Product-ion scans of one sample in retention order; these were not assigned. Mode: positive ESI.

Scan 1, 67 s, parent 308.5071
[122.1112 <17>  126.1011 <100>  127.0968 <8>  136.1003 <6>  137.0393 <9>  139.1480 <5>  148.1181 <9>  165.0867 <6>  167.1169 <10>  183.0333 <15>  191.0455 <6>  222.1260 <5>  265.0391 <5>  288.8134 <4>  289.1104 <7>  290.0280 <10>  290.2241 <4>  291.0966 <19>  292.0547 <4>]

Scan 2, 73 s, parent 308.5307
[109.0619 <6>  122.1580 <9>  126.0995 <100>  127.0842 <10>  136.0771 <4>  139.0880 <12>  165.1289 <4>  167.0093 <5>  183.1393 <19>  191.1051 <4>  192.0236 <5>  278.9621 <5>  289.1357 <8>  290.1048 <16>  291.1669 <18>]

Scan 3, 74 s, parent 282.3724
[111.0977 <7>  114.1314 <8>  121.1308 <12>  125.0772 <6>  135.1120 <21>  137.1674 <9>  139.0887 <11>  149.0329 <15>  163.1071 <12>  168.0771 <7>  177.1552 <23>  182.1037 <8>  184.1634 <10>  185.1273 <7>  198.2355 <9>  199.1196 <6>  222.0031 <7>  226.0083 <15>  235.9709 <14>  237.1696 <6>  245.1071 <19>  247.2280 <100>  248.2165 <8>  260.9908 <6>  263.1536 <37>  264.1482 <18>  265.2505 <89>  266.2045 <13>]

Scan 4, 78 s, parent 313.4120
[115.0842 <20>  149.0488 <41>  157.0522 <39>  161.9908 <41>  171.0217 <21>  182.9591 <22>  186.0842 <27>  197.0844 <19>  221.0842 <22>  254.0481 <20>  257.2980 <45>  258.0936 <19>  258.3083 <25>  261.9764 <24>  268.1372 <26>  268.9925 <28>  270.9596 <18>  275.1156 <23>  277.0767 <22>  284.0249 <41>  284.1869 <28>  292.3664 <23>  293.9877 <50>  294.2888 <28>  295.1431 <57>  295.9653 <46>  296.2171 <100>  297.2507 <37>]

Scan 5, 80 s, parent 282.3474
[110.9916 <8>  123.0543 <7>  125.0216 <5>  128.0888 <5>  137.1260 <5>  142.0669 <5>  147.1046 <11>  149.1132 <20>  151.0511 <10>  163.1732 <15>  165.1203 <13>  170.9651 <9>  177.1373 <11>  181.1586 <5>  185.1696 <5>  191.1283 <9>  212.1589 <9>  226.0370 <12>  235.9473 <8>  237.0477 <12>  244.9245 <5>  245.1585 <14>  247.2039 <100>  248.1530 <11>  263.1680 <40>  264.1384 <9>  265.1977 <68>  266.2848 <7>]

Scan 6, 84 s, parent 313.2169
[103.1084 <35>  123.1327 <58>  134.9902 <32>  146.0479 <47>  147.0388 <29>  150.9993 <46>  167.0641 <31>  186.9718 <40>  195.8655 <46>  219.0866 <41>  237.2630 <69>  253.1168 <36>  255.1682 <46>  268.0411 <25>  269.0665 <39>  276.0295 <25>  277.2210 <37>  278.1151 <57>  283.8014 <41>  284.8052 <69>  289.8870 <27>  293.1228 <37>  294.0847 <52>  295.1169 <100>  296.1476 <79>  296.3661 <94>  297.0816 <48>  300.8344 <37>]

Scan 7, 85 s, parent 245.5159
[114.0533 <13>  120.1297 <33>  165.0217 <10>  171.1157 <11>  172.1780 <18>  175.9906 <25>  183.1154 <16>  184.1128 <9>  185.1601 <84>  189.0939 <9>  191.1164 <23>  199.1246 <100>  200.1020 <11>  201.1288 <47>  202.9443 <33>  203.9350 <19>  204.8968 <9>  209.1158 <22>  217.0844 <69>  223.9903 <20>  224.2197 <14>  225.9274 <10>  226.1676 <11>  227.1030 <85>  227.9623 <16>  229.1404 <8>  231.8344 <12>  241.8048 <23>]

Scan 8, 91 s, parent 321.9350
[109.0525 <9>  137.0726 <16>  138.0485 <19>  140.0255 <26>  141.0530 <9>  145.0844 <15>  181.1157 <11>  183.0710 <28>  191.0216 <12>  202.1009 <9>  205.0494 <11>  206.8988 <12>  220.1209 <22>  238.1153 <14>  249.1278 <14>  274.9487 <9>  277.0048 <25>  281.1111 <9>  284.0488 <22>  285.1511 <10>  293.8920 <12>  294.8100 <11>  296.9913 <9>  302.0913 <100>  303.0051 <24>  303.7488 <10>  304.1414 <39>  307.3053 <15>]

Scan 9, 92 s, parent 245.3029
[120.0952 <100>  125.0845 <10>  129.0148 <19>  130.9903 <18>  143.0660 <17>  145.0320 <20>  147.0527 <15>  151.0889 <16>  157.1781 <12>  159.0844 <11>  161.1787 <12>  169.0008 <30>  173.0943 <10>  175.9595 <10>  183.0833 <28>  187.0762 <44>  196.0423 <17>  199.0615 <58>  199.8700 <11>  209.1918 <35>  212.0843 <11>  215.0345 <34>  217.1749 <21>  221.9107 <28>  225.0868 <24>  226.0976 <55>  227.0941 <39>  228.0937 <18>]

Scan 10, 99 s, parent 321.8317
[131.1739 <9>  133.0594 <13>  134.1666 <14>  138.0821 <42>  140.0294 <9>  176.0117 <10>  178.0564 <14>  183.1151 <20>  201.1183 <11>  202.1980 <9>  217.1431 <10>  220.1274 <19>  232.0757 <10>  232.9119 <14>  234.9305 <12>  238.0216 <12>  244.0220 <10>  259.9465 <10>  266.0717 <11>  277.2408 <11>  284.1757 <23>  291.8963 <9>  293.8309 <24>  294.7518 <16>  302.0953 <100>  303.1779 <23>  304.8363 <18>  305.2715 <13>]

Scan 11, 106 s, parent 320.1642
[110.1095 <6>  133.0077 <5>  151.1606 <11>  181.0748 <4>  185.0654 <7>  205.0841 <7>  207.0165 <4>  211.0117 <11>  211.9072 <4>  221.1467 <5>  229.0536 <5>  230.9891 <14>  232.0981 <5>  248.8824 <5>  257.0706 <5>  259.0215 <5>  267.1019 <13>  272.1453 <5>  283.0504 <52>  284.0757 <6>  288.0531 <4>  297.8315 <9>  300.3353 <6>  301.0659 <100>  301.7115 <5>  302.0153 <28>  303.1149 <9>  304.0844 <5>]

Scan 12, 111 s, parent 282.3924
[101.0843 <5>  109.1269 <15>  121.1299 <13>  123.1356 <12>  135.1466 <15>  137.1072 <5>  149.0970 <14>  151.1249 <9>  156.1484 <8>  163.1636 <10>  167.0684 <13>  177.1512 <17>  179.0062 <6>  191.1672 <8>  198.1473 <10>  203.1494 <8>  213.1659 <5>  237.0435 <6>  241.0142 <11>  245.1877 <24>  246.1874 <11>  247.1973 <100>  263.2102 <27>  263.8631 <6>  264.2116 <13>  265.2378 <73>  266.1968 <9>  280.8636 <7>]

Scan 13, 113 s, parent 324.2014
[140.0636 <12>  142.0649 <100>  143.0343 <11>  179.0842 <7>  186.0528 <9>  195.8655 <6>  220.1115 <12>  229.0532 <11>  235.0842 <7>  236.0527 <7>  253.0218 <7>  254.0039 <24>  256.1849 <8>  261.1337 <12>  264.9554 <6>  265.1484 <8>  276.8016 <8>  277.9323 <17>  283.1169 <12>  288.1430 <11>  288.8655 <7>  294.7567 <7>  300.1479 <7>  304.1109 <11>  305.1862 <32>  306.1174 <36>  307.0543 <11>  322.1912 <15>]

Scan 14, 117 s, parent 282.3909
[107.1090 <11>  109.1403 <15>  111.0957 <8>  114.1501 <9>  121.1373 <18>  135.1225 <23>  149.1352 <26>  150.0568 <11>  163.1214 <30>  177.0999 <21>  191.2095 <9>  199.0782 <17>  209.0963 <19>  212.2282 <10>  213.9281 <10>  226.1059 <19>  237.0901 <13>  239.9913 <15>  245.1886 <35>  246.0771 <12>  247.2158 <100>  248.1672 <21>  263.1260 <52>  263.2562 <9>  264.1938 <19>  264.8871 <11>  265.2437 <90>  266.3061 <17>]

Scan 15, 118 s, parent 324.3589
[123.8970 <4>  127.0219 <5>  134.0532 <4>  142.0809 <100>  143.1089 <10>  235.0843 <5>  245.9278 <4>  249.2488 <6>  254.0965 <8>  288.7442 <8>  294.7894 <9>  299.7101 <5>  302.9638 <9>  305.1364 <15>  306.0855 <23>  307.0088 <21>  308.2034 <6>]

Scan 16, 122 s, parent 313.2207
[109.1046 <100>  111.0951 <21>  123.1360 <22>  133.1127 <49>  135.0842 <27>  150.1468 <23>  161.0735 <39>  163.1122 <36>  165.0458 <32>  172.1452 <31>  178.9854 <27>  195.1463 <23>  208.0220 <19>  227.0846 <41>  237.1657 <19>  252.0035 <19>  265.9056 <61>  268.0681 <40>  269.2093 <20>  275.0406 <22>  277.1321 <26>  281.0271 <26>  288.9282 <22>  293.1513 <50>  294.0788 <82>  294.9890 <64>  295.9446 <25>  296.2586 <43>]

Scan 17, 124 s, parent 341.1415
[121.0731 <30>  165.0828 <28>  177.1469 <18>  211.1159 <16>  215.0216 <19>  239.0045 <18>  247.2004 <30>  248.0850 <31>  259.1170 <17>  265.1943 <31>  280.9658 <22>  282.9908 <24>  284.1866 <33>  294.8669 <16>  295.8901 <39>  296.2043 <17>  298.9593 <19>  299.9402 <47>  304.3224 <18>  305.3661 <33>  313.0318 <26>  317.2216 <18>  322.0633 <100>  322.2623 <28>  322.9144 <48>  323.1780 <59>  323.3424 <27>  324.0801 <28>]

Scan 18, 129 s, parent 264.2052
[163.1747 <6>  180.2051 <4>  189.9429 <5>  203.8945 <9>  217.9148 <10>  227.0439 <7>  235.0210 <10>  244.0541 <8>  245.1252 <43>  246.1090 <100>  247.0670 <11>]

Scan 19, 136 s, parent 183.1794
[109.1149 <8>  111.1178 <59>  119.1404 <64>  121.0276 <43>  123.0546 <46>  124.9471 <25>  127.0845 <6>  131.0219 <22>  135.1208 <7>  137.1138 <16>  139.1389 <100>  139.9834 <37>  141.9942 <86>  152.9701 <17>  158.0194 <4>  159.9456 <10>  161.8339 <7>  163.1142 <13>  163.9329 <25>  165.0252 <73>  165.1989 <10>  166.1436 <17>]

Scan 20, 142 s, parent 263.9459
[234.9777 <13>  245.2404 <18>  246.0965 <100>]

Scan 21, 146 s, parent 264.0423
[176.0924 <6>  178.0983 <6>  180.1093 <12>  181.0242 <4>  199.0686 <6>  217.0140 <5>  217.2468 <6>  217.9280 <5>  227.1619 <5>  233.9901 <13>  235.0156 <10>  245.1385 <26>  246.0785 <100>]

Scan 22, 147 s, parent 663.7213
[495.2329 <19>  496.3232 <14>  497.2888 <6>  527.9919 <5>  547.9012 <5>  551.2468 <78>  551.4049 <12>  552.2608 <33>  553.3916 <5>  563.1804 <5>  573.7837 <6>  576.7093 <5>  607.2706 <100>  608.2902 <35>  615.2096 <6>  616.6992 <11>  617.0198 <6>  617.7605 <7>  618.0787 <9>  619.0966 <6>  621.2957 <5>  623.1722 <5>  623.6949 <7>  643.8508 <5>  644.0937 <8>  644.6224 <5>  646.0800 <5>  647.3663 <7>]

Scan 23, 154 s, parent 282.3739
[109.1337 <12>  111.0866 <10>  121.1185 <13>  123.0802 <7>  135.0976 <10>  149.1021 <27>  151.0700 <9>  153.1115 <9>  163.1674 <18>  177.1727 <10>  178.0004 <6>  181.0461 <7>  185.2213 <8>  191.0644 <13>  195.0841 <14>  204.9017 <6>  225.9031 <9>  237.0761 <9>  245.2010 <18>  246.1001 <6>  247.2001 <100>  248.2091 <22>  263.1848 <41>  263.9836 <6>  264.2427 <6>  265.1946 <87>  266.2033 <12>  280.8621 <7>]

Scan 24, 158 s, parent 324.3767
[124.0552 <10>  125.0747 <26>  142.0923 <100>  143.1209 <11>  183.0415 <5>  305.0651 <7>  306.1271 <13>  307.2455 <15>  308.0845 <7>]

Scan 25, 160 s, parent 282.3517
[109.1398 <13>  111.0726 <8>  115.1156 <8>  121.1504 <13>  135.1297 <10>  140.9470 <10>  149.0991 <31>  151.0885 <12>  163.0829 <8>  165.1588 <16>  177.1433 <19>  195.1590 <20>  209.1618 <10>  212.1871 <8>  225.1154 <16>  226.0506 <17>  236.1207 <9>  237.0216 <12>  245.1162 <16>  247.1792 <96>  247.3080 <13>  248.2340 <18>  254.0591 <7>  263.1259 <53>  264.1331 <15>  265.2004 <100>  266.1328 <13>  271.1160 <10>]

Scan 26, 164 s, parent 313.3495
[123.1362 <39>  145.0078 <60>  175.0800 <20>  175.9594 <17>  177.0584 <68>  188.0287 <100>  196.0218 <19>  221.1992 <16>  227.2417 <22>  234.1659 <17>  239.9048 <20>  249.1467 <15>  253.1619 <16>  255.1102 <16>  257.2751 <20>  258.3069 <31>  261.0168 <20>  266.0530 <15>  267.1598 <35>  275.1780 <17>  283.8391 <18>  284.2114 <16>  293.8612 <15>  294.0596 <19>  295.2301 <36>  296.2119 <28>  297.1414 <38>  298.7405 <20>]

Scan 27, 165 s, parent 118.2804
[117.8542 <100>]

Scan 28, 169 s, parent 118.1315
[118.2097 <100>]

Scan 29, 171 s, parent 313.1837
[123.1040 <19>  131.0856 <9>  133.0876 <7>  145.0426 <44>  172.1572 <15>  177.0323 <100>  185.0530 <9>  187.9968 <51>  195.0217 <6>  219.1894 <18>  228.0846 <6>  243.1895 <7>  249.9904 <5>  251.9728 <10>  254.1793 <7>  257.2381 <18>  267.0391 <13>  269.8783 <14>  272.0313 <5>  275.9937 <5>  284.0462 <6>  284.3257 <8>  293.2244 <10>  294.2384 <5>  295.1278 <22>  296.2551 <33>  298.1469 <5>  301.7719 <7>]

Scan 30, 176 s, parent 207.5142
[117.1158 <20>  137.1464 <29>  159.1469 <55>  160.9326 <34>  161.1925 <11>  171.0191 <20>  178.1783 <36>  186.9282 <46>  187.9410 <78>  189.0179 <58>  189.9281 <83>  190.8201 <100>  195.0532 <80>]

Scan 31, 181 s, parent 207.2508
[126.9905 <14>  135.0211 <11>  147.1391 <36>  149.0887 <72>  150.1151 <9>  163.1122 <14>  177.9898 <5>  179.1228 <42>  185.0520 <5>  185.9747 <12>  186.9310 <100>  187.8665 <7>  189.0623 <16>  190.0695 <6>  190.9311 <30>  201.7720 <13>  204.9280 <10>]

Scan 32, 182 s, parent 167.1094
[100.0288 <12>  101.0223 <8>  101.9910 <9>  107.0545 <22>  117.8659 <16>  119.1458 <7>  121.0522 <5>  123.0681 <10>  126.0215 <7>  131.0873 <50>  137.0844 <12>  139.1154 <37>  149.1170 <100>  150.1157 <5>]

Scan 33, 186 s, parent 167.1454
[105.1424 <34>  107.1216 <24>  111.0032 <7>  116.9928 <29>  121.1134 <15>  123.0200 <5>  125.0211 <6>  131.0475 <58>  138.9911 <5>  146.8657 <7>  147.1501 <35>  149.1126 <100>  153.0531 <13>]

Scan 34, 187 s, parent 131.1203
[111.7093 <37>  114.0037 <100>]

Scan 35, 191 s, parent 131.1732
[111.9867 <24>  113.9518 <100>]

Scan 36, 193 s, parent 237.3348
[118.0488 <100>  149.9744 <10>  177.0219 <7>  177.9001 <6>  195.0058 <23>  219.1206 <5>]

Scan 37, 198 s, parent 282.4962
[121.1118 <12>  125.0986 <10>  134.1026 <7>  135.0868 <13>  137.1044 <9>  149.1471 <9>  163.1377 <16>  165.1708 <19>  177.1289 <27>  179.0492 <13>  183.1319 <7>  191.0676 <12>  195.1468 <8>  219.0621 <14>  225.0942 <7>  225.9456 <10>  235.9402 <8>  236.9907 <11>  239.9924 <8>  245.0614 <55>  246.1060 <14>  246.7453 <6>  247.2135 <68>  248.2180 <9>  263.1465 <46>  264.0019 <9>  265.2182 <100>  266.1053 <11>]

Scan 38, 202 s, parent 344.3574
[177.0874 <6>  183.1068 <5>  191.0207 <7>  207.0791 <42>  208.0868 <6>  209.0523 <10>  279.0911 <37>  280.1156 <5>  291.1199 <29>  292.1117 <5>  308.3783 <14>  309.0359 <96>  310.0899 <17>  326.2874 <6>  327.0746 <100>  327.7817 <6>  328.1061 <14>]

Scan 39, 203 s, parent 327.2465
[141.0903 <31>  165.0623 <4>  177.0850 <17>  183.0493 <11>  191.0267 <19>  207.0548 <60>  209.0121 <9>  247.1148 <7>  253.9497 <4>  262.9741 <5>  273.1345 <7>  279.0818 <88>  280.0240 <5>  284.9463 <20>  291.0687 <59>  305.0919 <6>  308.1313 <16>  309.0538 <100>]

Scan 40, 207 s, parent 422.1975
[183.9861 <11>  195.9734 <6>  222.0320 <7>  238.0082 <7>  240.0013 <72>  241.0439 <10>  290.0486 <6>  296.0059 <5>  332.0862 <7>  334.0337 <100>  335.0699 <16>  360.0271 <5>  378.0571 <15>  386.0828 <9>  404.1071 <9>  405.1123 <4>]

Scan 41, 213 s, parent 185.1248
[119.0501 <6>  123.1071 <8>  127.1031 <6>  139.1142 <4>  141.0920 <17>  141.9597 <10>  147.0648 <6>  149.0467 <13>  165.0959 <26>  167.1055 <100>]

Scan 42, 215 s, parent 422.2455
[183.9787 <9>  184.9918 <10>  196.0013 <7>  237.0832 <13>  238.0254 <10>  238.9776 <14>  240.0199 <100>  258.0800 <7>  276.0667 <14>  293.2670 <8>  334.0893 <93>  335.0692 <12>  338.9549 <7>  349.0869 <7>  350.8049 <11>  360.0681 <16>  360.9220 <8>  378.0812 <29>  379.0497 <14>  385.6810 <10>  386.1287 <7>  394.0759 <7>  403.0679 <18>  403.3290 <9>  404.0607 <39>  405.0083 <45>  405.1986 <16>  406.1822 <8>]

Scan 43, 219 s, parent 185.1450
[109.0342 <6>  111.1400 <7>  119.0480 <41>  121.1646 <7>  123.1262 <29>  125.1174 <7>  127.0406 <60>  137.0913 <5>  139.0394 <7>  139.8835 <4>  141.0770 <18>  141.9447 <16>  147.1227 <21>  149.0875 <8>  157.1363 <8>  160.1097 <5>  165.0944 <62>  165.9594 <8>  167.0715 <100>]

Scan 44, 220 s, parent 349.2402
[168.0219 <22>  179.1780 <19>  185.9909 <28>  205.0086 <74>  207.0531 <17>  214.0235 <16>  219.0302 <16>  230.1157 <17>  232.0999 <17>  247.9671 <24>  261.9592 <25>  274.0531 <21>  284.9768 <22>  286.9904 <34>  288.9908 <17>  301.0508 <21>  303.0252 <23>  308.1524 <22>  311.2010 <26>  313.9632 <21>  321.9977 <22>  329.2001 <34>  330.1156 <76>  331.1783 <100>  331.9981 <28>  332.2714 <35>  336.2408 <21>  337.2451 <17>]

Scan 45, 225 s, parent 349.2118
[131.0221 <15>  143.0985 <20>  166.0847 <40>  175.9415 <15>  204.9959 <23>  223.9593 <12>  229.1266 <12>  239.0218 <12>  247.0851 <12>  252.0867 <12>  284.2091 <12>  300.9594 <18>  302.1469 <14>  304.0942 <50>  307.0339 <13>  311.0695 <13>  312.0468 <31>  312.2368 <12>  313.1645 <51>  316.2556 <18>  322.0423 <39>  327.2011 <15>  329.2959 <13>  330.1224 <100>  331.2066 <60>  332.1028 <44>  332.2654 <15>  334.3655 <14>]

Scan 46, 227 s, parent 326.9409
[133.0508 <13>  140.9875 <15>  183.0474 <24>  189.0590 <15>  191.0133 <21>  198.9407 <10>  207.0862 <38>  224.9959 <20>  245.0092 <12>  251.1655 <12>  269.0221 <14>  279.9532 <13>  281.2456 <26>  283.0496 <18>  283.9555 <38>  291.1138 <61>  292.0434 <19>  302.6815 <16>  303.0193 <18>  304.8569 <16>  305.0867 <11>  307.1009 <58>  308.0620 <65>  309.1472 <100>  310.0684 <14>  310.3010 <17>  319.8666 <11>  326.9412 <10>]

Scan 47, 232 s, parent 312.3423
[123.0840 <4>  133.0347 <5>  145.0745 <28>  146.0803 <5>  177.0475 <34>  188.0127 <28>  200.9909 <6>  204.9821 <4>  205.9838 <6>  228.1965 <5>  239.0958 <9>  249.1406 <5>  251.9744 <6>  253.0468 <6>  257.1834 <5>  267.2233 <6>  273.2407 <5>  275.1479 <8>  283.0773 <9>  284.3533 <8>  286.3044 <6>  287.6895 <5>  288.8056 <4>  293.1014 <28>  293.9590 <15>  294.2581 <9>  295.0826 <100>  296.1111 <14>]

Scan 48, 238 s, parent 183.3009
[109.0510 <16>  119.1198 <86>  123.0586 <10>  127.0428 <19>  137.1215 <69>  145.0565 <5>  147.0510 <16>  149.0778 <8>  153.1103 <4>  165.0823 <100>]

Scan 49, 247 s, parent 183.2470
[109.1044 <13>  111.0502 <13>  119.1219 <65>  123.0121 <8>  127.0354 <22>  137.0386 <15>  139.0449 <18>  141.0143 <4>  141.9312 <18>  147.0408 <21>  149.0215 <9>  150.9712 <9>  151.1403 <9>  159.9437 <8>  163.0379 <22>  163.9595 <6>  165.0039 <100>  167.0574 <4>]

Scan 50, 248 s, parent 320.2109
[175.0628 <5>  235.0876 <4>  267.0790 <8>  282.1354 <5>  283.1032 <27>  284.1638 <7>  285.0350 <5>  300.1280 <16>  301.1009 <39>  302.2020 <100>  303.1699 <23>]

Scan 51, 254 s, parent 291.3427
[191.0530 <21>  209.0838 <13>  217.0452 <25>  235.0163 <12>  245.1029 <13>  253.0201 <5>  255.0778 <5>  273.0803 <100>  274.0702 <10>]

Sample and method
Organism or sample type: Fungi
Acquired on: amaZon X
Study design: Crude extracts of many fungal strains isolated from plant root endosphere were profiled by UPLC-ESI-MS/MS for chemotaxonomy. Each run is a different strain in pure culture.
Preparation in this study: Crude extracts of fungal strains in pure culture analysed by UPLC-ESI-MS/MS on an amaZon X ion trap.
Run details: material: crude extract of pure fungal culture; method: UPLC-ESI-MS/MS, amaZon X; setting: root endosphere isolate
Project: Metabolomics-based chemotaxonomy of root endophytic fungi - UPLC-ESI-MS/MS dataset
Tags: Endophytes, Fungi
MassIVE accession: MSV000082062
